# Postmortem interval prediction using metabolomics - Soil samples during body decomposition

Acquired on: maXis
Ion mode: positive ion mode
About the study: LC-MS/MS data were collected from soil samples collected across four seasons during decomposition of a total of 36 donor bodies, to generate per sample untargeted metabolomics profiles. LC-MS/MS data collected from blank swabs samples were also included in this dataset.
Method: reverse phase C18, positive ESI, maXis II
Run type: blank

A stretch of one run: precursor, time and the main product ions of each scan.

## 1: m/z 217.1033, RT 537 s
high: [217.1026]
mid: [216.0967 217.0777 217.1427]
low: [215.8309 217.0388]

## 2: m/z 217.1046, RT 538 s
high: [217.1013]
mid: [80.9465 170.1882 200.0665]

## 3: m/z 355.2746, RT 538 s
high: [355.2778]
low: [285.0705 331.2864 353.1028 353.2473]

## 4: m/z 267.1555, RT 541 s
high: [267.1563]
mid: [90.9841 250.1273 265.2560]
low: [157.1015]

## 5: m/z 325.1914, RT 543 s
high: [108.9912 173.0864 214.1294 284.2949 305.1174 323.1262 323.1532 323.1935]

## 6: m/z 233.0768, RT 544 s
high: [233.0770]
low: [152.2131]

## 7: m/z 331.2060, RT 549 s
high: [149.0571 229.0911 284.7960 329.1194 329.1693]

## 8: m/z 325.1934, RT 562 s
high: [325.1910]
mid: [279.9017 323.1711]
low: [189.0408 261.8580 282.0293 287.1180 309.1933]

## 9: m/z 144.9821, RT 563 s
high: [121.9683 144.9809]
mid: [103.9548 121.9454]

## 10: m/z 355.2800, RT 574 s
high: [355.2770]
mid: [297.2378]
low: [167.0795 176.1186 189.0121 189.1044 218.0893 296.2958 337.2782 349.9246 353.1666]

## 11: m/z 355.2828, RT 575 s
high: [218.8599 240.0350 353.1920 353.2461]
mid: [253.1404]

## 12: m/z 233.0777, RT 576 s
high: [233.0741]
low: [126.0506 187.0351]

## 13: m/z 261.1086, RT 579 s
high: [261.1062]
low: [259.1280]

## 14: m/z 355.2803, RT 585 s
high: [133.1026 175.0319 267.1457 353.1684]

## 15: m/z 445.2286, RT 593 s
high: [315.0822 443.3229 445.2232]
mid: [179.0527 230.9526 257.0621 286.3129 297.1182 315.1096 333.1100 337.0961 389.0551 389.1538 389.1758]

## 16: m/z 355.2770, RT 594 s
high: [184.8564 217.0872 230.1399 353.2070 353.2668]

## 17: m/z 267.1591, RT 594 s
high: [267.1563]
mid: [231.1503]

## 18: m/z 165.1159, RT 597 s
high: [124.0737 125.0837 149.0889]

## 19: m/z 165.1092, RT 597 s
high: [120.9829 125.9812 135.9493 143.9953]

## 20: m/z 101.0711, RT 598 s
high: [101.0694]
mid: [75.0668 90.9488]
low: [98.9609]

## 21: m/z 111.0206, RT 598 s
high: [87.0035 88.9961 98.9617 99.0144 100.0081 109.0238 111.0206]
mid: [83.9378 88.0000 91.0066 96.0070 98.0073 100.9495 106.0193]

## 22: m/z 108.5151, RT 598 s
high: [98.5138]
mid: [97.5003 98.0032 106.5123]

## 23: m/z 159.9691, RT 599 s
high: [159.9697]
mid: [97.0683 105.0339 107.9552 108.9541 113.9691 117.9598 118.9726 148.9387 150.9496]
low: [116.9671 149.9825]

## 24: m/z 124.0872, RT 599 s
high: [124.0844]
mid: [84.9609 115.9440 115.9677]
low: [82.9405 91.9494 113.9366 113.9623 114.9397 120.9789]

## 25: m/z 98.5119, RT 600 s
high: [98.5083]
mid: [77.9970 87.0060 89.5047]
low: [88.5008]
